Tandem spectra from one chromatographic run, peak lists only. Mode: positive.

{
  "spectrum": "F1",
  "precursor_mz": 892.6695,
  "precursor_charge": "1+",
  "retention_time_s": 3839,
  "mass_to_charge": [184.056,355.094,502.943,526.393,637.125,707.736,833.739,874.952],
  "int": [999,47,47,55,59,83,108,64]
}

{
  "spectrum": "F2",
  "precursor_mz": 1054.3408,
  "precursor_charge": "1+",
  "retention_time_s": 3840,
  "mass_to_charge": [295.275,306.270,415.039,426.268,428.756,431.279,447.335,457.021,535.278,637.880,687.740,692.608,715.566,760.636,798.055,812.705,828.708,858.888,861.209,875.303,938.168,977.176,990.253,993.869,994.822,996.024,1035.890,1036.817],
  "int": [101,108,130,111,286,106,143,114,131,112,107,181,124,105,166,130,121,152,100,377,118,999,150,202,151,128,347,458]
}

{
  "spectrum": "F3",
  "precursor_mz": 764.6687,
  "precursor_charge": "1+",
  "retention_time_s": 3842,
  "mass_to_charge": [100.112,124.999,184.072,185.076,186.076,640.597],
  "int": [260,41,999,232,98,155]
}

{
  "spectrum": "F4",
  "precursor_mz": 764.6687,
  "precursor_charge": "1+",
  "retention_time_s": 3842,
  "mass_to_charge": [184.000,184.998,186.009,623.502,640.610,641.613,746.474],
  "int": [446,124,57,812,999,84,75]
}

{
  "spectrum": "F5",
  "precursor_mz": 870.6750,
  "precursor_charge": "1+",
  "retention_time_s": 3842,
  "mass_to_charge": [184.033,184.960,185.984,685.699],
  "int": [999,277,88,211]
}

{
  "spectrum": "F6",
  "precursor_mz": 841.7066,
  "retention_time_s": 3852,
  "mass_to_charge": [184.003,656.633,700.653,823.684],
  "int": [999,76,125,226]
}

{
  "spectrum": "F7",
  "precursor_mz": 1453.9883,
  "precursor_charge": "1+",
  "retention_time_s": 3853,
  "mass_to_charge": [643.471,706.507,720.642,722.353,734.783,748.767,865.917,917.828,1386.695],
  "int": [272,182,111,188,262,999,480,256,183]
}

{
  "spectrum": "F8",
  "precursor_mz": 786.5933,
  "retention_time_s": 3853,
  "mass_to_charge": [183.986,490.434,599.534,645.615,768.681,769.636],
  "int": [999,43,54,381,77,231]
}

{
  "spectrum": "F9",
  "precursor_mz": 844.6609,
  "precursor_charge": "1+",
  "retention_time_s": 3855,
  "mass_to_charge": [184.070,185.004,186.025,659.632,703.589,826.719],
  "int": [999,253,100,136,49,51]
}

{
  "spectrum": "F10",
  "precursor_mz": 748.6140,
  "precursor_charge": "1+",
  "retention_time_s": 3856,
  "mass_to_charge": [183.965,364.215,385.310,607.642,730.541],
  "int": [999,238,112,60,59]
}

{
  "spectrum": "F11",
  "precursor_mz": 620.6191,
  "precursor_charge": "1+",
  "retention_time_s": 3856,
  "mass_to_charge": [264.237,265.228,266.209,282.241,283.233,590.652,601.720,602.640],
  "int": [361,479,162,46,52,148,206,999]
}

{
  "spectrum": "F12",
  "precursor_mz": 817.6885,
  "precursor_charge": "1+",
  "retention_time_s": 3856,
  "mass_to_charge": [184.072,185.076,186.076],
  "int": [999,264,144]
}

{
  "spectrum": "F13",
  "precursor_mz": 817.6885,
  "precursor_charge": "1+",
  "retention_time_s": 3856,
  "mass_to_charge": [184.009,185.024,186.057,633.738,677.722,800.743],
  "int": [999,271,154,40,40,179]
}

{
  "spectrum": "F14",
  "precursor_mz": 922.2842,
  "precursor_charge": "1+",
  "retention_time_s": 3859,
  "mass_to_charge": [207.011,237.050,280.992,311.048,340.992,355.042,371.062,385.051,429.076,445.060,459.122,503.206,533.219,607.207,815.188,903.292],
  "int": [83,999,75,143,52,139,96,55,77,78,71,53,53,59,61,66]
}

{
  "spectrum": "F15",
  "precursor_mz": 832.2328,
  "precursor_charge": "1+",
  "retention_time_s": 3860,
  "mass_to_charge": [149.044,167.054,184.072,221.083,225.041,239.093,281.049,285.008,299.060,341.016,344.975,355.068,359.026,400.982,415.034,418.993,429.086],
  "int": [309,111,97,353,196,223,242,274,505,114,117,999,293,81,216,74,54]
}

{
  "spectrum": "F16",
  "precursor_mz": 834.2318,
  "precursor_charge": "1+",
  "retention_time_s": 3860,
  "mass_to_charge": [149.044,167.054,184.072,221.083,222.083,223.079,225.041,239.093,281.049,282.050,283.046,285.008,286.009,287.005,299.060,300.061,301.058,341.016,344.974,355.068,356.069,357.065,359.026,360.027,361.024,415.034,416.034,417.033],
  "int": [600,222,171,576,117,130,315,347,350,104,128,391,115,162,651,193,225,105,149,999,481,723,291,124,239,161,86,201]
}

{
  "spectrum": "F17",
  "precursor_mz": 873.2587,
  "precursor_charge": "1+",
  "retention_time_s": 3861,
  "mass_to_charge": [183.996,184.877,186.038,447.467,490.103,553.589,561.732,587.627,593.141,599.610,600.425,613.601,618.690,687.702,688.769,690.504,731.484,761.711,774.827,780.150,812.865,813.665,814.698,824.777,829.450,844.059,854.789,855.889],
  "int": [999,199,213,84,64,56,81,60,113,697,67,80,87,257,320,113,238,74,70,56,123,452,512,81,103,57,317,169]
}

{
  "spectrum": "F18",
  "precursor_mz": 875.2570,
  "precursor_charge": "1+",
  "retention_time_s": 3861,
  "mass_to_charge": [601.604,733.612,734.621,751.673,831.571,832.586,857.649],
  "int": [54,997,637,81,999,621,57]
}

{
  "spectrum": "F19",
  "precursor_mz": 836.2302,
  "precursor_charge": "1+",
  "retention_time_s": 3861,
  "mass_to_charge": [149.044,151.041,167.054,184.072,221.083,223.079,225.041,239.093,241.089,281.049,282.049,283.046,285.008,286.008,287.005,299.060,300.060,301.057,355.067,356.068,357.065,358.065,359.061,361.024,417.032,652.596,653.603,776.588],
  "int": [520,179,197,341,449,248,278,239,151,188,146,265,235,152,275,439,210,465,608,557,999,373,255,268,205,723,199,224]
}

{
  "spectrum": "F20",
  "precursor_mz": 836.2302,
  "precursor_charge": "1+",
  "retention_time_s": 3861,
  "mass_to_charge": [184.044,266.912,267.943,268.982,280.984,282.016,282.969,283.984,284.972,343.006,355.041,356.001,356.997,358.011,359.023,430.062,431.070,432.112,433.103,504.169,505.123,506.190,507.113,581.157,652.668,776.588,777.592,819.121],
  "int": [42,72,45,80,205,86,195,56,60,64,514,467,999,359,255,55,148,62,50,49,162,71,104,43,43,555,354,106]
}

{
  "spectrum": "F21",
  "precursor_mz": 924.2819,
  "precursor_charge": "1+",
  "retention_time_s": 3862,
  "mass_to_charge": [223.062,237.078,238.078,239.074,311.096],
  "int": [44,999,245,192,40]
}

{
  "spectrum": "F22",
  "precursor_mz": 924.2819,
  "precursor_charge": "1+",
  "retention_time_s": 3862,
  "mass_to_charge": [207.012,237.025,238.037,239.036,281.129,311.106,313.089,340.987,355.056,357.042,371.167,372.073,385.146,429.129,431.086,445.266,461.177,505.167,535.202,609.243,817.142,905.390],
  "int": [76,999,218,223,58,104,54,43,126,92,88,44,42,46,51,45,50,59,45,42,97,70]
}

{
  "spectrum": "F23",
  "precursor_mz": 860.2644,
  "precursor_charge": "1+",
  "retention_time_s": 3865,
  "mass_to_charge": [184.001,281.135,355.104,415.096,429.137,474.393,503.137,513.453,514.487,515.464,516.586,538.392,539.413,540.528,548.489,563.196,670.618,675.641,676.547,800.634,801.612,814.939,816.772,817.616,824.599,841.703,842.614,843.504],
  "int": [705,129,281,130,142,230,188,212,370,212,120,159,196,345,124,113,240,219,160,621,867,114,127,127,291,793,999,330]
}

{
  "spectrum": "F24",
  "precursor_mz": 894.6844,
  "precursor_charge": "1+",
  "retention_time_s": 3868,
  "mass_to_charge": [183.993,184.893,639.308,709.667,753.648,835.705,876.859],
  "int": [999,69,43,241,49,41,69]
}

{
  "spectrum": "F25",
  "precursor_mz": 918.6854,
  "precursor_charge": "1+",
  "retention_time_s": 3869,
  "mass_to_charge": [184.064,526.668,575.530,589.675,601.631,606.540,621.677,623.535,632.646,637.547,639.435,645.634,648.583,661.659,662.572,663.559,733.697,734.755,735.620,777.792,798.978,801.754,822.562,858.549,859.706,860.839,900.750,901.801],
  "int": [359,176,313,279,197,204,334,168,314,215,279,304,199,165,199,243,954,345,593,283,168,400,191,964,874,517,999,318]
}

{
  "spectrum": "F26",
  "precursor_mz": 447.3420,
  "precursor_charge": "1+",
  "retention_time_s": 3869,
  "mass_to_charge": [85.087,99.060,141.040,289.070,307.101,431.051],
  "int": [156,147,660,999,293,105]
}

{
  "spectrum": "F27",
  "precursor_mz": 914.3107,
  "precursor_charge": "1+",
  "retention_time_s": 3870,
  "mass_to_charge": [556.516,557.418,615.481,616.414,635.617,731.719,732.664,765.753,795.759,796.466,854.789,855.629,856.636,879.868,896.805,897.839,899.263],
  "int": [60,70,58,88,41,109,143,87,90,44,75,999,690,45,98,282,53]
}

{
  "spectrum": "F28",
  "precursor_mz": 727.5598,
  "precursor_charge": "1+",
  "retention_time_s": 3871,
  "mass_to_charge": [197.003,217.150,237.078,245.230,271.251,285.230,315.284,367.373,389.315,395.437,475.525,507.484,509.356,517.550,531.554,535.507,543.482,549.349,577.442,589.403,603.537,617.512,631.487,645.542,671.597,695.568,696.552,709.589],
  "int": [999,66,81,43,56,65,69,47,48,66,62,45,67,127,198,75,90,50,75,43,76,70,73,113,63,421,154,739]
}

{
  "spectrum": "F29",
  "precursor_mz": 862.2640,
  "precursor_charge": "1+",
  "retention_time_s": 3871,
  "mass_to_charge": [103.862,184.072,299.064,314.944,344.981,355.066,397.699,549.271,642.637,668.455,678.581],
  "int": [66,999,72,72,73,150,70,74,67,73,74]
}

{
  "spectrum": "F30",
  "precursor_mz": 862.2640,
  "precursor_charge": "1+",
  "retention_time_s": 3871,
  "mass_to_charge": [184.086,207.006,220.954,266.963,281.090,294.987,341.092,355.067,399.315,415.068,429.160,446.378,489.052,502.982,519.368,563.636,575.517,588.450,591.581,637.101,677.520,678.956,679.659,719.493,721.812,802.657,803.588,844.294],
  "int": [345,119,174,99,205,83,112,503,117,109,301,156,170,266,142,223,122,118,89,121,91,256,88,157,303,700,605,999]
}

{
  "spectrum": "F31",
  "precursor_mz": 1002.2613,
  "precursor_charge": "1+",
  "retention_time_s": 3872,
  "mass_to_charge": [208.930,237.004,238.102,239.071,240.095,241.026,267.031,282.006,311.079,312.013,312.992,343.054,357.114,358.955,371.040,372.121,387.187,417.242,433.167,447.260,449.344,507.106,611.241,684.406,687.210,969.191,970.139,985.920],
  "int": [93,861,673,999,268,125,101,55,98,102,135,88,88,93,61,82,88,104,60,70,72,78,121,73,76,68,55,64]
}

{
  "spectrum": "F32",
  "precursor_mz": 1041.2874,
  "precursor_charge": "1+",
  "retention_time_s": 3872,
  "mass_to_charge": [237.063,353.329,355.165,386.239,412.329,414.472,429.108,445.289,459.390,481.527,621.431,627.628,647.665,654.815,730.238,767.865,815.797,816.741,817.712,890.082,904.228,923.082,941.056,945.035,950.246,964.155,992.249,1023.051],
  "int": [208,186,124,409,147,237,144,168,389,144,122,124,134,152,109,114,249,317,134,131,173,142,117,156,369,999,165,239]
}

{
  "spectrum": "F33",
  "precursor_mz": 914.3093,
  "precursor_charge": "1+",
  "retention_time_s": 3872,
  "mass_to_charge": [556.301,557.429,614.606,615.415,616.439,731.687,764.649,794.618,795.703,854.583,855.563,895.705,896.841,897.741],
  "int": [274,93,45,326,122,138,94,279,101,517,999,138,200,64]
}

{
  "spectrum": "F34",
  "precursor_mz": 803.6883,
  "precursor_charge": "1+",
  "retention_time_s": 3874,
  "mass_to_charge": [183.987,184.972,661.644,662.654,785.695],
  "int": [999,114,67,794,183]
}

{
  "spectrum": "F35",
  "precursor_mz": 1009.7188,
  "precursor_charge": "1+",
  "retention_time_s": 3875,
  "mass_to_charge": [374.285,400.229,402.244,427.504,602.529,645.539,647.542,648.622,663.604,664.705,681.654,718.827,770.443,779.676,780.615,784.619,826.751,868.656,892.790,947.931,949.771,951.086,963.082,974.625,977.909,991.157,992.157,992.862],
  "int": [268,161,307,189,232,182,564,661,178,339,161,228,235,253,351,166,304,261,254,293,360,347,180,992,999,832,449,786]
}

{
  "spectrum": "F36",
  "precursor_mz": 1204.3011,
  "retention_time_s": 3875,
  "mass_to_charge": [266.955,281.009,324.954,341.214,355.051,371.138,400.968,415.018,429.149,445.200,502.392,503.286,519.135,593.361,625.695,686.301,708.625,830.301,844.680,913.767,923.710,1068.227,1094.832,1160.837,1170.078,1186.152,1187.055,1187.778],
  "int": [259,257,226,255,446,831,157,119,718,872,133,190,999,134,274,176,170,448,299,249,252,262,172,150,155,708,209,167]
}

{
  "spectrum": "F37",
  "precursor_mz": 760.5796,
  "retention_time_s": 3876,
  "mass_to_charge": [183.989,439.356,440.346,441.344,619.665,742.706,743.662],
  "int": [999,76,145,121,46,48,134]
}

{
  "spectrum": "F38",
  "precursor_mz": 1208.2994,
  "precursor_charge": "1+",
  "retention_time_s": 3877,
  "mass_to_charge": [266.126,268.104,324.282,340.939,342.986,345.047,356.711,372.198,374.045,429.069,430.147,431.344,445.163,446.385,463.230,498.537,504.460,576.921,865.877,892.542,906.692,1067.066,1154.130,1190.512],
  "int": [192,399,146,164,413,113,922,195,277,399,386,371,704,155,293,209,542,448,417,219,999,135,396,609]
}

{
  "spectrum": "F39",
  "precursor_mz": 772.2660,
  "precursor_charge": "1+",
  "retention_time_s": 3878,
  "mass_to_charge": [149.044,167.054,184.072,221.083,225.041,227.021,239.093,281.049,295.101,299.060,355.067,369.120],
  "int": [570,214,350,999,865,58,716,246,318,528,120,120]
}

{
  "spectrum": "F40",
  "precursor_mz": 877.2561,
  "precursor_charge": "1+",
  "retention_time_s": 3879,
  "mass_to_charge": [183.974,311.251,372.159,547.272,549.471,621.528,735.644,736.711,833.567,834.573,843.755,859.733],
  "int": [153,45,58,78,40,63,440,999,207,99,58,72]
}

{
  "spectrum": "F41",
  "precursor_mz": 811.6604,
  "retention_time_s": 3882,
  "mass_to_charge": [183.972,184.952,490.378,495.466,496.498,538.530,566.470,594.578,622.553,670.603,751.588,752.564,793.643,794.646],
  "int": [999,45,40,43,55,91,59,76,41,52,102,255,247,306]
}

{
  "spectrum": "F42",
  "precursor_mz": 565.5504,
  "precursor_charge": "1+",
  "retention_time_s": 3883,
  "mass_to_charge": [113.098,123.100,127.133,137.166,141.059,151.090,155.202,169.172,183.214,197.169,207.126,211.239,221.241,235.214,253.299,263.315,267.323,281.266,291.267,297.325,298.352,309.273,325.320,371.041,477.081,505.430,547.341,548.459],
  "int": [130,67,167,100,219,83,414,330,301,208,60,96,95,88,770,219,79,455,460,380,59,999,144,166,96,59,312,66]
}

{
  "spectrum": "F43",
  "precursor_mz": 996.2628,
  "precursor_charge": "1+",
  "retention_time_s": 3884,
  "mass_to_charge": [207.074,237.005,267.017,281.059,311.066,340.933,355.011,371.153,385.131,429.128,445.170,459.122,503.201,519.194,533.159,607.176],
  "int": [51,999,47,77,151,62,134,120,56,122,74,54,85,62,53,77]
}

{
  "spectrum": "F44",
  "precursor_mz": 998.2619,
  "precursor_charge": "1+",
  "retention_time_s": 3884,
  "mass_to_charge": [237.078,238.078,239.074,336.357],
  "int": [999,199,158,43]
}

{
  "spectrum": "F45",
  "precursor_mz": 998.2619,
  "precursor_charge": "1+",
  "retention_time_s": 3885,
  "mass_to_charge": [207.089,237.027,237.995,238.997,280.959,282.973,311.062,312.158,355.053,371.119,372.968,385.118,386.185,429.068,431.197,505.087,521.217,533.333,608.167,609.178,818.211,965.252],
  "int": [70,999,334,291,81,43,158,59,88,76,73,103,59,79,121,122,45,54,61,91,44,74]
}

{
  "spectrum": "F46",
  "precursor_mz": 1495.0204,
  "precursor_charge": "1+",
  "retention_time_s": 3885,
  "mass_to_charge": [540.872,608.438,680.761,692.698,707.626,720.616,721.535,733.625,734.686,735.555,760.680,761.593,763.919,775.182,789.604,803.667,812.810,815.510,830.435,861.865,862.517,874.775,889.599,904.610,913.791,972.852,973.839,1436.288],
  "int": [123,98,138,168,145,137,105,153,439,219,354,999,373,177,251,118,173,128,218,151,198,97,241,194,255,232,297,111]
}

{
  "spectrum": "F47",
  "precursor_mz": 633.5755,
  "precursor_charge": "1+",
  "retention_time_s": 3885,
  "mass_to_charge": [239.175,264.230,265.235,267.306,275.240,282.313,293.223,303.293,321.271,349.288,377.290,405.428,559.530,602.705,603.605,614.686,615.624,633.579],
  "int": [76,540,236,85,49,78,246,54,263,223,101,39,65,52,85,774,676,999]
}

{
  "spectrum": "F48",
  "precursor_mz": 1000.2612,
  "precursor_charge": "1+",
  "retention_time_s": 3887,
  "mass_to_charge": [107.911,165.960,199.228,217.127,237.077,238.079,239.074,240.074,299.059,346.355,372.847,501.199,764.177,827.648,837.875],
  "int": [45,46,55,50,999,371,405,98,66,53,53,51,57,55,58]
}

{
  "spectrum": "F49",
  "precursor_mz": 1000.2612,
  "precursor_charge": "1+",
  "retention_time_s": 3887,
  "mass_to_charge": [236.992,238.087,239.116,240.061,281.017,282.042,283.049,285.099,311.140,312.141,313.142,343.218,355.115,356.134,357.131,372.124,373.136,387.196,431.132,432.261,446.363,447.143,505.183,506.162,607.467,611.274,816.844,967.261],
  "int": [999,485,490,88,74,95,66,64,86,137,111,54,107,68,96,85,89,89,169,81,85,95,142,60,74,119,92,98]
}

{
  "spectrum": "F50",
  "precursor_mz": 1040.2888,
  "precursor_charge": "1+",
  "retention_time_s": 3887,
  "mass_to_charge": [386.388,413.371,414.229,420.179,442.273,456.407,457.313,496.336,533.186,569.844,656.590,757.625,783.166,800.561,815.578,835.877,842.706,898.091,963.358,975.849,977.037,981.805,982.439,986.978,991.345,1008.238,1022.019,1023.063],
  "int": [875,999,659,246,457,313,523,308,215,350,299,326,185,263,321,314,185,228,444,183,280,286,176,168,732,190,331,858]
}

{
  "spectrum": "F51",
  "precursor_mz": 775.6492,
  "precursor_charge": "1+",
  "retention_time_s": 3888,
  "mass_to_charge": [183.974,184.830,221.106,222.087,223.062,283.205,295.038,296.077,297.055,369.064,370.300,371.200,372.073,385.335,387.385,390.320,391.295,392.277,520.456,591.662,623.625,635.559,652.624,653.604,757.998,758.799,759.698],
  "int": [428,61,94,79,70,41,85,55,106,53,52,128,44,175,55,193,45,658,54,85,174,592,999,199,51,372,76]
}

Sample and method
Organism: Mus musculus
Run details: strain: C57BL/6J; method: LC-MS/MS lipidomics, HSS T3 column, Velos Orbitrap, positive mode; material: lung
Data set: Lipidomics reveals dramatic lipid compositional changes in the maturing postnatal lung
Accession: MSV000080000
